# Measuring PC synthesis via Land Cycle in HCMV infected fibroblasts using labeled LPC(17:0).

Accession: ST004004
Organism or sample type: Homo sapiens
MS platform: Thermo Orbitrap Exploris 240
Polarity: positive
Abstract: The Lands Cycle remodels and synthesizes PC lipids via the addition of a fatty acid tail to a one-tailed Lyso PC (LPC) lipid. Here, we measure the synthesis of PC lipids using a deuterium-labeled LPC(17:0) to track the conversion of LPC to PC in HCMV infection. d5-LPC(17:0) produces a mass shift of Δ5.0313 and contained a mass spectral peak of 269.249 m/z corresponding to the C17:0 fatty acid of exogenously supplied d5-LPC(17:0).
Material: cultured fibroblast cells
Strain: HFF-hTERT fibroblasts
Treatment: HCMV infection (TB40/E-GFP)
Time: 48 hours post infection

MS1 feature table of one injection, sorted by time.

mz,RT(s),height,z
568.566,467,4.0e5,-
886.630,467,3.9e5,-
780.634,467,3.1e5,-
806.605,467,2.7e5,-
572.437,467,2.6e5,-
450.358,467,2.6e5,-
706.574,467,1.9e5,-
777.608,467,7.3e5,-
864.570,467,4.4e5,-
782.621,467,3.1e5,-
1539.155,467,2.5e5,-
757.593,467,2.2e5,-
804.632,468,4.4e5,-
554.550,468,4.1e5,-
821.525,469,3.7e5,-
834.522,469,3.0e5,1
381.167,469,1.7e5,-
779.631,470,6.4e5,-
781.618,470,5.2e5,-
820.522,470,3.7e5,-
773.526,470,2.7e5,-
572.488,470,2.4e5,-
526.423,470,1.8e5,-
839.624,471,6.4e5,-
826.621,471,4.4e5,-
887.634,471,2.6e5,-
1161.806,471,2.3e5,-
569.477,471,7.2e5,-
600.519,471,6.4e5,1
844.605,471,4.8e5,-
483.272,471,2.8e5,-
419.262,471,1.7e5,-
732.609,471,1.6e5,-
1356.909,472,5.5e5,1
808.524,472,3.7e5,-
530.529,472,3.4e5,-
826.595,472,3.4e5,-
611.539,472,2.9e5,-
1159.788,472,2.6e5,-
1504.110,472,2.4e5,1
667.671,473,7.6e5,1
1144.768,473,7.3e5,1
592.547,473,6.8e5,-
1520.103,473,5.6e5,1
814.532,473,5.3e5,1
1544.101,473,4.8e5,1
822.657,473,4.2e5,-
816.627,473,3.5e5,-
502.293,473,2.9e5,-
802.574,473,2.3e5,-
806.649,473,1.4e5,-
624.338,473,1.3e5,-
1538.112,474,7.7e5,1
847.689,474,5.3e5,1
1563.116,474,2.2e5,-
784.524,475,5.8e5,1
858.520,475,3.9e5,1
1365.900,475,2.4e5,-
690.543,475,1.9e5,-
422.217,475,1.8e5,-
754.536,475,1.7e5,-
558.509,475,1.2e5,-
772.611,475,5.0e5,-
763.728,475,4.3e5,-
380.352,475,3.6e5,-
1171.788,475,2.8e5,-
683.665,475,2.2e5,-
868.641,475,2.0e5,-
437.273,475,1.8e5,-
251.164,475,1.7e5,-
582.545,476,7.5e5,1
1148.802,476,5.1e5,-
551.551,476,3.5e5,-
1220.345,476,3.1e5,1
565.566,476,1.4e5,-
523.472,477,3.6e5,-
274.274,477,1.6e5,-
782.546,477,1.4e5,-
902.584,478,4.1e5,1
808.621,478,2.8e5,-
852.610,478,2.4e5,-
624.236,478,2.3e5,-
919.575,479,3.3e5,-
822.538,479,3.1e5,-
901.637,479,3.0e5,-
884.612,479,1.8e5,-
810.091,479,1.6e5,-
850.630,480,7.1e5,1
748.585,480,5.1e5,-
823.098,480,3.5e5,-
831.694,480,3.0e5,1
639.496,480,2.0e5,-
850.570,481,4.6e5,1
822.123,481,4.4e5,2
818.646,481,4.0e5,1
849.620,481,1.9e5,-
617.513,481,1.8e5,-
834.238,481,1.6e5,-
894.558,481,1.6e5,-
912.646,481,1.6e5,-
835.525,481,1.5e5,-
764.558,481,1.5e5,-
800.107,482,4.6e5,-
734.606,482,3.5e5,1
816.548,482,3.2e5,-
674.644,482,3.0e5,-
785.625,482,2.7e5,-
718.633,482,2.3e5,-
930.546,482,2.3e5,-
940.555,482,2.2e5,-
562.410,482,2.2e5,-
1576.225,483,7.1e5,-
946.573,483,4.4e5,-
634.540,483,4.3e5,-
872.567,483,3.7e5,-
832.652,483,3.3e5,-
828.636,483,3.3e5,-
766.654,483,2.9e5,-
1578.232,483,2.9e5,-
886.571,483,2.4e5,-
743.576,483,2.3e5,-
837.663,483,2.2e5,-
584.524,483,2.1e5,-
479.319,483,1.6e5,-
228.966,483,1.2e5,-
896.578,483,5.3e5,1
721.556,483,1.9e5,-
841.577,483,1.7e5,-
485.273,483,1.7e5,-
758.605,484,7.1e5,1
845.608,484,2.7e5,-
589.480,484,2.2e5,-
549.487,484,1.7e5,-
862.571,485,6.4e5,1
888.647,485,5.7e5,1
884.552,485,2.3e5,-
846.635,485,1.9e5,-
646.612,485,1.6e5,-
616.542,485,1.3e5,-
1202.791,486,6.3e5,-
1118.793,486,4.1e5,-
1153.828,486,3.9e5,-
784.621,486,3.6e5,-
778.623,486,2.7e5,-
804.588,486,2.4e5,-
419.243,486,1.4e5,-
804.634,487,3.6e5,-
1175.761,487,2.7e5,-
838.686,488,1.9e5,-
848.614,488,1.7e5,-
866.588,488,1.6e5,-
912.586,488,2.7e5,-
1184.801,489,5.6e5,1
736.506,489,4.5e5,1
704.558,489,3.9e5,-
726.541,489,2.7e5,-
708.510,489,2.4e5,-
777.559,490,7.3e5,-
778.589,490,5.7e5,1
888.586,490,5.0e5,1
753.422,490,4.6e5,-
1062.626,490,4.0e5,-
1451.063,490,3.6e5,-
551.328,490,3.5e5,-
502.410,490,2.6e5,-
910.568,490,2.5e5,-
904.617,490,2.5e5,1
816.574,490,2.3e5,-
824.554,490,2.1e5,-
608.382,490,1.8e5,-
921.590,490,1.5e5,-
837.545,490,1.5e5,-
660.489,490,1.5e5,-
310.310,491,6.2e5,-
823.639,491,5.5e5,1
593.598,491,5.2e5,-
1070.757,491,4.5e5,-
837.683,491,4.4e5,-
594.601,491,3.7e5,-
946.740,491,3.5e5,-
698.254,491,2.8e5,-
1220.919,491,2.4e5,-
872.636,491,2.0e5,-
774.537,491,5.6e5,1
638.655,491,3.5e5,-
846.621,491,3.2e5,1
282.279,491,2.4e5,-
868.602,491,2.3e5,-
279.093,491,1.4e5,-
867.543,491,1.0e5,-
781.592,492,7.0e5,-
802.571,492,5.8e5,1
627.567,492,3.9e5,-
771.637,492,3.6e5,-
905.604,492,1.7e5,-
850.553,492,1.5e5,-
624.236,493,7.2e5,1
354.300,493,5.3e5,-
283.263,493,3.2e5,-
632.522,493,2.7e5,-
694.633,493,1.5e5,-
785.624,493,1.4e5,-
841.577,493,1.2e5,-
911.801,494,7.1e5,1
630.618,494,3.9e5,1
876.669,494,3.5e5,1
848.637,494,3.4e5,1
575.503,494,1.9e5,-
886.628,494,1.4e5,-
859.664,494,1.2e5,-
854.687,494,1.1e5,-
453.225,494,1.0e5,-
842.564,495,3.9e5,1
904.600,495,2.6e5,-
732.591,495,2.4e5,-
656.618,495,2.1e5,-
1295.364,495,2.0e5,-
897.785,495,1.4e5,-
460.306,495,8.0e4,-
791.657,495,6.8e4,-
760.621,496,3.9e5,-
1138.817,496,2.8e5,-
1160.800,496,2.0e5,-
579.402,496,1.4e5,-
707.541,496,1.4e5,-
807.571,496,8.6e4,-
825.683,496,5.3e5,1
804.589,496,3.0e5,1
877.636,496,2.3e5,1
611.580,496,1.2e5,-
790.572,497,1.7e5,-
660.556,497,1.4e5,-
682.634,497,1.2e5,-
520.436,497,1.0e5,-
867.607,497,9.3e4,-
563.428,498,6.2e5,-
1150.818,498,3.3e5,-
800.642,498,2.2e5,-
779.575,498,1.7e5,-
644.597,498,1.7e5,-
750.543,498,1.7e5,-
572.488,498,1.5e5,-
762.527,498,1.3e5,-
716.558,498,1.2e5,-
668.582,498,1.1e5,-
427.172,498,1.1e5,-
852.646,499,5.4e5,1
626.587,499,2.1e5,1
846.656,499,2.0e5,-
780.634,499,1.8e5,-
632.597,499,1.8e5,-
1172.799,499,1.8e5,-
588.511,499,1.6e5,-
879.672,499,1.6e5,-
596.597,500,6.1e5,1
801.685,500,5.4e5,-
796.583,500,4.8e5,1
839.679,500,4.6e5,-
808.663,500,3.8e5,1
823.130,500,2.2e5,-
823.159,500,2.0e5,-
776.605,500,1.9e5,-
720.650,500,1.8e5,-
854.626,500,1.6e5,-
933.633,500,1.1e5,-
799.640,500,6.6e5,-
641.546,500,6.4e5,-
851.639,500,4.7e5,-
203.081,500,4.2e5,-
786.680,500,4.1e5,-
749.624,500,3.9e5,-
636.556,500,3.2e5,1
838.673,500,3.0e5,-
601.520,500,2.7e5,-
641.512,500,2.1e5,-
1009.766,500,1.9e5,-
1039.628,500,1.1e5,-
869.606,500,1.0e5,-
912.600,500,9.6e4,-
558.421,500,8.4e4,-
696.613,501,7.7e5,1
628.551,501,6.9e5,1
636.592,501,5.6e5,1
1215.992,501,5.4e5,1
597.508,501,4.5e5,-
616.563,501,3.3e5,-
1000.765,501,2.7e5,-
894.628,501,2.3e5,-
687.478,501,1.9e5,-
722.512,501,1.4e5,-
818.564,501,1.0e5,-
569.366,501,9.4e4,-
462.266,501,9.1e4,-
594.582,502,4.7e5,1
920.642,502,4.4e5,-
1022.746,502,2.4e5,-
695.702,502,1.7e5,-
426.319,502,1.5e5,-
687.200,502,1.4e5,-
828.587,502,1.3e5,-
955.615,502,1.3e5,-
853.694,502,1.2e5,-
833.159,502,1.2e5,-
467.262,502,8.6e4,-
731.606,502,6.8e4,-
812.697,503,4.3e5,-
1244.024,503,2.3e5,-
870.160,503,1.3e5,-
203.085,503,1.3e5,-
605.550,503,1.1e5,-
748.621,504,6.5e5,-
836.166,504,4.8e5,-
890.662,504,4.6e5,1
663.496,504,4.0e5,1
897.636,504,3.7e5,1
724.645,504,2.8e5,-
971.640,504,2.5e5,1
669.577,504,2.5e5,-
399.338,504,1.5e5,-
868.603,504,1.4e5,-
864.587,504,1.3e5,-
786.636,504,1.3e5,-
339.345,504,1.2e5,-
838.557,504,9.9e4,-
872.732,504,9.6e4,-
409.162,504,8.2e4,-
820.663,504,5.9e5,1
829.650,504,5.0e5,1
798.681,504,4.9e5,1
711.697,504,4.0e5,1
806.605,504,3.3e5,1
632.559,504,3.0e5,-
524.540,504,2.9e5,-
965.623,504,1.5e5,1
642.579,505,7.3e5,-
313.274,505,5.2e5,-
822.598,505,4.2e5,1
893.623,505,3.7e5,-
806.650,505,2.8e5,1
921.646,505,2.5e5,-
747.714,505,1.4e5,-
844.665,505,1.3e5,-
469.220,505,1.0e5,-
607.470,506,5.6e5,1
656.619,506,5.2e5,1
721.718,506,3.8e5,1
600.520,506,3.8e5,-
628.587,506,3.4e5,1
714.640,506,1.7e5,-
537.535,506,1.4e5,-
286.302,506,1.1e5,-
668.618,506,1.1e5,-
835.526,506,1.0e5,-
895.621,506,9.5e4,-
684.649,506,8.8e4,-
610.410,506,8.2e4,-
928.759,506,7.8e4,-
652.671,507,3.3e5,-
846.678,507,1.8e5,-
824.697,507,1.7e5,-
840.573,507,1.5e5,-
856.618,507,1.5e5,-
750.542,507,1.4e5,-
637.537,507,1.3e5,-
826.657,507,1.2e5,-
632.582,507,1.1e5,-
221.117,507,8.3e4,-
930.615,507,6.3e4,-
551.551,508,5.5e5,1
844.579,508,1.6e5,1
762.527,508,1.1e5,-
866.603,508,8.1e4,-
763.728,508,7.0e5,1
684.590,508,5.0e5,1
380.352,508,3.5e5,1
749.712,508,2.0e5,-
619.527,508,1.2e5,-
914.602,508,1.1e5,-
614.571,508,1.1e5,-
460.306,508,8.2e4,-
756.634,509,1.6e5,-
648.629,509,1.4e5,-
793.593,509,9.8e4,-
520.436,509,9.1e4,-
748.717,509,8.2e4,-
786.636,509,7.2e4,-
878.661,509,6.0e4,-
861.680,510,2.1e5,1
579.534,510,2.0e5,-
566.551,510,1.8e5,-
791.636,510,1.2e5,-
818.590,510,1.0e5,-
696.650,511,5.3e5,1
804.587,511,4.2e5,1
596.598,511,2.9e5,1
1164.834,511,2.3e5,1
339.289,511,2.1e5,-
776.643,511,1.3e5,-
607.433,511,1.1e5,-
912.584,511,1.0e5,-
